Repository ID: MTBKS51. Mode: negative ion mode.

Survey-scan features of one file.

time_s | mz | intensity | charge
131 | 340.127 | 9.9e1 | -
134 | 500.137 | 2.3e2 | -
135 | 720.042 | 5.8e1 | -
135 | 783.046 | 4.3e2 | -
135 | 376.051 | 9.6e1 | -
135 | 768.074 | 9.2e1 | -
136 | 371.994 | 4.2e3 | -
136 | 1515.158 | 6.9e1 | 1
136 | 745.085 | 4.1e3 | 1
136 | 451.994 | 3.9e3 | -
136 | 373.020 | 3.5e3 | -
136 | 374.022 | 3.4e3 | 1
136 | 372.631 | 2.7e3 | -
136 | 372.489 | 2.4e3 | -
136 | 372.325 | 1.2e3 | -
136 | 825.043 | 1.1e3 | 1
136 | 665.134 | 7.8e2 | 1
136 | 130.032 | 6.3e2 | 1
136 | 259.010 | 6.1e2 | 1
136 | 453.996 | 5.9e2 | 1
136 | 453.004 | 5.3e2 | -
136 | 372.893 | 4.5e2 | -
136 | 373.261 | 4.2e2 | -
136 | 374.596 | 3.9e2 | -
136 | 531.956 | 3.3e2 | -
136 | 241.002 | 2.6e2 | -
136 | 373.608 | 1.8e2 | -
136 | 1198.100 | 1.7e2 | -
136 | 1119.147 | 1.7e2 | 1
136 | 195.031 | 1.4e2 | -
136 | 209.989 | 1.4e2 | -
136 | 614.051 | 1.0e2 | -
136 | 1135.168 | 1.0e2 | -
136 | 292.084 | 9.3e1 | -
136 | 194.012 | 8.5e1 | -
136 | 1252.012 | 6.5e1 | 1
136 | 1169.064 | 6.0e1 | -
136 | 906.008 | 5.8e1 | -
136 | 1140.120 | 5.4e1 | -
136 | 145.050 | 5.0e1 | -
136 | 1136.156 | 4.5e1 | 1
136 | 566.066 | 4.1e1 | -
137 | 1172.059 | 1.2e3 | 1
137 | 1171.051 | 9.0e2 | -
137 | 274.989 | 3.2e2 | -
137 | 290.984 | 2.0e2 | -
137 | 534.095 | 1.5e2 | -
137 | 877.951 | 1.3e2 | -
137 | 320.961 | 1.2e2 | -
137 | 227.021 | 1.0e2 | -
137 | 1546.102 | 9.2e1 | -
137 | 1156.090 | 8.6e1 | -
137 | 1170.066 | 8.5e1 | -
137 | 1178.050 | 8.3e1 | 1
137 | 470.013 | 6.6e1 | -
137 | 1215.137 | 5.8e1 | -
137 | 1624.078 | 4.7e1 | -
137 | 276.992 | 4.5e1 | -
137 | 1176.050 | 2.5e2 | -
137 | 1142.101 | 1.6e2 | 1
137 | 877.961 | 1.5e2 | 1
137 | 895.963 | 1.1e2 | 1
137 | 771.052 | 6.9e1 | -
137 | 790.154 | 4.1e1 | -
138 | 797.999 | 1.2e3 | 1
138 | 769.054 | 3.2e2 | -
138 | 767.073 | 2.7e2 | -
138 | 785.045 | 1.3e2 | -
138 | 796.004 | 9.6e1 | -
138 | 371.466 | 7.6e1 | -
138 | 802.008 | 5.9e1 | -
139 | 718.045 | 2.6e2 | -
139 | 635.952 | 4.6e1 | -
139 | 909.160 | 1.5e2 | 1
139 | 794.010 | 6.0e1 | -
139 | 803.009 | 5.4e1 | -
139 | 179.884 | 4.3e1 | -
140 | 556.006 | 3.9e1 | -
140 | 470.959 | 2.1e2 | 1
140 | 536.107 | 9.4e1 | -
142 | 137.008 | 5.4e1 | -
143 | 418.082 | 2.1e2 | 1
144 | 464.071 | 3.1e2 | -
144 | 466.070 | 5.5e1 | -
145 | 224.055 | 1.4e2 | -
147 | 341.092 | 1.4e2 | -
147 | 534.091 | 3.9e1 | -
148 | 303.074 | 1.2e2 | -
148 | 401.994 | 5.4e1 | -
148 | 116.928 | 4.4e1 | -
152 | 432.000 | 8.0e1 | 1
152 | 309.064 | 5.5e1 | -
153 | 374.053 | 1.1e2 | -
154 | 338.087 | 1.5e2 | -
154 | 164.072 | 5.3e1 | -
154 | 147.045 | 4.4e1 | -
154 | 176.034 | 4.2e1 | -
155 | 479.038 | 2.6e2 | -
155 | 477.025 | 2.4e2 | -
155 | 463.045 | 2.4e2 | -
155 | 406.032 | 1.0e2 | -
155 | 478.034 | 7.3e1 | -
160 | 315.073 | 2.5e2 | 1
160 | 374.055 | 5.7e2 | 1
161 | 450.057 | 7.3e1 | -
161 | 466.047 | 5.6e1 | -
165 | 279.952 | 3.8e1 | -
166 | 138.055 | 9.0e1 | -
168 | 504.082 | 9.6e1 | -
169 | 495.068 | 6.7e1 | -
171 | 577.001 | 8.4e1 | -
172 | 478.081 | 1.5e3 | 1
172 | 197.046 | 5.8e1 | -
178 | 387.059 | 4.8e2 | -
178 | 388.057 | 3.7e2 | -
178 | 727.195 | 1.4e2 | 1
178 | 484.975 | 9.4e1 | -
179 | 372.045 | 6.6e1 | -
181 | 322.095 | 4.3e1 | -
185 | 408.037 | 6.3e1 | -
188 | 436.038 | 5.8e2 | -
188 | 421.051 | 4.4e2 | -
188 | 422.045 | 4.2e2 | 1
188 | 438.038 | 1.2e2 | -
188 | 372.040 | 6.1e1 | -
188 | 116.928 | 4.3e1 | -
190 | 323.128 | 1.0e3 | -
190 | 324.140 | 1.8e2 | 1
192 | 285.056 | 9.0e2 | -
192 | 286.066 | 1.8e2 | -
192 | 624.040 | 6.8e1 | -
193 | 153.018 | 6.0e1 | -
193 | 203.084 | 7.5e1 | -
194 | 137.015 | 5.7e1 | -
196 | 267.089 | 3.8e1 | -
197 | 137.009 | 4.3e1 | -
198 | 551.173 | 2.0e2 | -
203 | 591.019 | 1.7e2 | -
203 | 496.101 | 1.0e2 | -
203 | 492.084 | 4.4e3 | -
203 | 493.100 | 1.4e3 | -
203 | 494.102 | 1.2e3 | -
203 | 940.164 | 1.9e2 | -
203 | 428.105 | 9.8e1 | -
203 | 995.065 | 5.3e1 | -
203 | 545.018 | 4.6e1 | -
203 | 860.202 | 4.2e1 | -
204 | 815.154 | 3.2e2 | -
204 | 950.024 | 9.8e1 | -
204 | 817.155 | 8.0e1 | -
204 | 259.016 | 6.8e1 | -
204 | 572.054 | 5.3e1 | -
204 | 248.847 | 4.9e1 | -
204 | 920.081 | 4.1e1 | -
204 | 948.026 | 3.5e2 | -
204 | 450.053 | 3.2e2 | -
204 | 545.971 | 2.4e2 | 1
204 | 479.046 | 2.3e2 | 1
204 | 447.685 | 2.3e2 | -
204 | 895.115 | 2.2e2 | 1
204 | 527.012 | 1.4e2 | -
204 | 447.552 | 1.3e2 | -
204 | 917.103 | 1.2e2 | 1
204 | 1398.101 | 4.7e1 | 1
205 | 449.043 | 1.4e3 | -
205 | 388.069 | 1.2e3 | 1
205 | 463.045 | 8.5e1 | -
205 | 452.055 | 5.0e1 | -
206 | 537.198 | 4.4e1 | -
206 | 223.059 | 4.1e2 | 1
206 | 530.035 | 6.6e1 | -
206 | 137.012 | 6.3e1 | -
210 | 160.042 | 4.6e1 | -
211 | 388.073 | 4.2e2 | 1
213 | 446.117 | 9.2e1 | -
214 | 455.095 | 5.9e1 | -
215 | 323.138 | 4.5e1 | -
219 | 116.928 | 5.1e1 | -
221 | 521.197 | 5.1e1 | -
221 | 683.246 | 4.1e1 | -
222 | 247.061 | 4.1e1 | -
222 | 508.096 | 6.6e1 | 1
224 | 739.205 | 1.7e3 | 1
224 | 771.196 | 4.9e2 | 1
224 | 839.140 | 8.3e1 | -
224 | 223.062 | 5.6e1 | -
224 | 385.112 | 4.9e1 | -
225 | 1133.313 | 3.9e1 | -
225 | 443.998 | 7.6e1 | -
228 | 434.059 | 8.9e2 | 1
228 | 450.055 | 4.5e2 | -
228 | 422.053 | 1.1e3 | -
228 | 452.059 | 7.5e1 | -
228 | 365.145 | 6.9e1 | -
229 | 424.057 | 1.6e2 | -
230 | 224.063 | 1.5e2 | -
230 | 526.043 | 5.5e1 | -
230 | 453.103 | 4.7e1 | -
230 | 1214.287 | 4.1e1 | -
230 | 793.217 | 3.8e1 | -
230 | 386.113 | 1.4e3 | -
230 | 205.044 | 1.2e3 | -
230 | 223.056 | 1.0e3 | -
230 | 824.144 | 8.1e2 | -
230 | 247.060 | 5.3e2 | -
230 | 530.036 | 5.0e2 | 1
230 | 1210.266 | 4.3e2 | 1
230 | 871.162 | 3.2e2 | 1
230 | 190.024 | 3.0e2 | -
230 | 387.122 | 2.9e2 | -
230 | 206.055 | 2.0e2 | -
230 | 265.072 | 1.9e2 | -
230 | 325.093 | 1.7e2 | 1
230 | 164.047 | 1.7e2 | 1
230 | 826.157 | 1.5e2 | -
230 | 1596.383 | 1.1e2 | -
230 | 795.192 | 8.7e1 | -
230 | 295.080 | 7.9e1 | -
230 | 875.158 | 7.3e1 | -
230 | 870.155 | 7.1e1 | -
230 | 179.070 | 6.5e1 | -
230 | 841.193 | 5.7e1 | -
230 | 221.081 | 5.3e1 | -
230 | 860.128 | 5.2e1 | -
230 | 770.214 | 5.1e1 | -
230 | 827.174 | 4.8e1 | -
231 | 224.067 | 1.6e2 | -
231 | 551.178 | 1.5e2 | 1
231 | 769.222 | 1.2e2 | -
231 | 473.088 | 7.3e1 | -
231 | 528.038 | 4.9e1 | -
231 | 367.100 | 4.9e1 | -
231 | 924.081 | 4.3e1 | -
231 | 533.042 | 7.2e1 | -
231 | 607.160 | 5.5e1 | -
232 | 593.154 | 1.2e2 | -
232 | 581.183 | 6.8e1 | -
233 | 468.151 | 1.4e2 | -
233 | 231.061 | 1.0e3 | -
233 | 755.202 | 2.5e2 | 1
233 | 232.073 | 2.0e2 | -
233 | 233.070 | 1.0e2 | -
233 | 987.277 | 5.1e1 | -
235 | 478.058 | 1.5e3 | -
235 | 479.060 | 1.2e3 | 1
235 | 575.981 | 2.2e2 | -
235 | 493.059 | 1.6e2 | 1
235 | 433.208 | 8.3e1 | 1
235 | 525.050 | 7.8e1 | -
235 | 577.977 | 3.9e1 | -
235 | 137.009 | 3.8e1 | -
236 | 509.052 | 2.6e2 | -
236 | 873.164 | 1.4e2 | 1
236 | 955.133 | 8.1e1 | -
236 | 511.057 | 6.3e1 | -
236 | 501.135 | 4.6e1 | -
237 | 341.103 | 5.9e1 | -
237 | 389.124 | 2.6e2 | -
237 | 551.178 | 1.8e2 | 1
237 | 650.086 | 4.6e1 | 1
238 | 577.156 | 9.0e1 | -
238 | 247.060 | 1.7e2 | -
239 | 755.199 | 1.9e3 | 1
239 | 385.105 | 1.8e3 | -
239 | 386.116 | 4.3e2 | 1
239 | 205.049 | 4.3e2 | -
239 | 223.060 | 3.8e2 | 1
239 | 609.147 | 2.4e2 | 1
239 | 824.151 | 2.2e2 | 1
239 | 190.028 | 9.2e1 | 1
239 | 722.115 | 8.6e1 | -
239 | 681.244 | 8.2e1 | -
239 | 610.143 | 7.9e1 | 1
239 | 164.048 | 5.9e1 | -
239 | 455.087 | 5.6e1 | -
239 | 265.075 | 5.3e1 | -
239 | 519.181 | 1.0e2 | -
239 | 855.131 | 4.6e1 | -
239 | 809.114 | 4.6e1 | -
240 | 667.188 | 6.9e1 | -
240 | 682.236 | 4.2e1 | -
241 | 431.192 | 3.2e2 | -
242 | 433.206 | 2.4e2 | -
242 | 385.186 | 1.8e2 | -
242 | 486.114 | 7.1e1 | -
242 | 532.122 | 6.0e1 | -
242 | 193.050 | 1.0e2 | -
242 | 195.065 | 5.5e1 | -
243 | 369.082 | 3.5e2 | 1
244 | 785.214 | 4.6e1 | -
248 | 533.168 | 8.6e1 | 1
248 | 137.007 | 4.1e1 | -
248 | 594.152 | 6.4e1 | -
250 | 369.085 | 1.2e2 | -
250 | 460.134 | 3.9e1 | 1
251 | 172.097 | 6.4e1 | -
251 | 402.089 | 2.1e2 | -
251 | 130.087 | 8.6e1 | -
252 | 551.179 | 4.2e1 | -
255 | 389.124 | 6.3e1 | -
256 | 593.147 | 1.4e3 | 1
256 | 692.066 | 7.8e1 | 1
256 | 402.083 | 1.5e3 | -
256 | 322.092 | 3.2e2 | -
256 | 403.093 | 3.0e2 | -
256 | 404.090 | 2.3e2 | -
256 | 501.010 | 4.9e1 | -
256 | 160.041 | 4.6e1 | -
257 | 420.039 | 1.6e2 | 1
257 | 697.145 | 5.8e1 | -
257 | 420.036 | 1.5e2 | 1
257 | 235.118 | 9.5e1 | -
260 | 623.167 | 5.8e1 | -
262 | 753.223 | 2.8e2 | -
263 | 475.168 | 6.2e1 | -
264 | 402.090 | 3.0e2 | 1
268 | 797.321 | 1.1e2 | 1
268 | 814.324 | 5.0e1 | -
270 | 955.131 | 1.2e2 | -
270 | 543.062 | 9.1e1 | -
270 | 525.054 | 4.9e1 | -
270 | 259.015 | 4.2e1 | -
271 | 477.043 | 4.2e3 | -
271 | 446.041 | 1.5e3 | -
271 | 478.059 | 1.4e3 | -
271 | 479.061 | 1.0e3 | -
271 | 447.049 | 1.0e3 | -
271 | 480.065 | 5.7e2 | 1
271 | 575.981 | 2.4e2 | 1
271 | 509.052 | 1.9e2 | -
271 | 448.065 | 8.7e2 | -
271 | 449.058 | 2.2e2 | -
271 | 1009.062 | 6.0e1 | -
271 | 511.056 | 5.0e1 | -
271 | 578.983 | 4.2e1 | -
272 | 464.071 | 2.0e2 | 1
272 | 510.054 | 5.0e1 | -
273 | 431.193 | 2.8e2 | 1
274 | 530.111 | 1.4e2 | -
276 | 679.086 | 5.9e1 | -
277 | 577.146 | 3.7e3 | -
277 | 578.157 | 1.2e3 | 1
277 | 676.070 | 2.7e2 | -
277 | 677.078 | 2.1e2 | -
277 | 1155.328 | 6.8e1 | -
277 | 675.116 | 5.2e1 | -
278 | 959.373 | 8.9e1 | -
279 | 975.376 | 8.1e1 | 1
279 | 991.381 | 3.9e1 | -
280 | 565.191 | 1.2e2 | -
281 | 137.010 | 4.2e1 | -
281 | 329.140 | 1.3e2 | -
282 | 521.198 | 1.7e2 | -
282 | 359.152 | 7.0e1 | -
283 | 717.274 | 4.6e1 | -
285 | 235.098 | 4.7e1 | -
287 | 533.164 | 1.3e2 | 1
287 | 353.105 | 6.4e1 | -
288 | 341.110 | 1.1e2 | 1
288 | 389.127 | 1.3e2 | -
289 | 387.163 | 3.8e1 | -
290 | 510.073 | 4.6e1 | -
290 | 753.224 | 4.2e1 | -
293 | 193.054 | 4.8e1 | -
293 | 483.994 | 3.1e2 | -
293 | 456.000 | 1.2e2 | -
293 | 737.063 | 9.3e1 | 1
293 | 848.992 | 5.0e1 | -
293 | 510.194 | 4.8e1 | -
293 | 738.058 | 4.2e1 | -
294 | 223.043 | 2.1e3 | -
294 | 224.064 | 6.2e2 | 1
294 | 438.995 | 5.3e2 | 1
294 | 649.178 | 9.4e1 | 1
294 | 1073.157 | 9.3e1 | -
294 | 163.039 | 6.2e1 | -
294 | 147.045 | 5.8e1 | -
294 | 748.051 | 4.7e1 | -
294 | 764.054 | 4.5e1 | -
294 | 1466.146 | 4.4e1 | 1
294 | 780.058 | 4.4e1 | -
294 | 732.058 | 2.2e3 | 1
294 | 677.130 | 1.7e3 | 1
294 | 164.043 | 7.1e2 | -
294 | 339.072 | 6.6e2 | 1
294 | 703.107 | 4.6e2 | 1
294 | 731.056 | 3.3e2 | -
294 | 208.036 | 3.2e2 | -
294 | 115.003 | 2.3e2 | -
294 | 701.125 | 2.1e2 | -
294 | 517.136 | 1.4e2 | -
294 | 149.025 | 1.4e2 | -
294 | 702.119 | 1.1e2 | -
294 | 165.053 | 1.0e2 | -
294 | 421.996 | 1.0e2 | -
294 | 223.418 | 9.5e1 | -
294 | 401.127 | 9.5e1 | 1
294 | 1070.121 | 6.4e1 | -
294 | 309.104 | 6.3e1 | -
294 | 711.138 | 6.2e1 | -
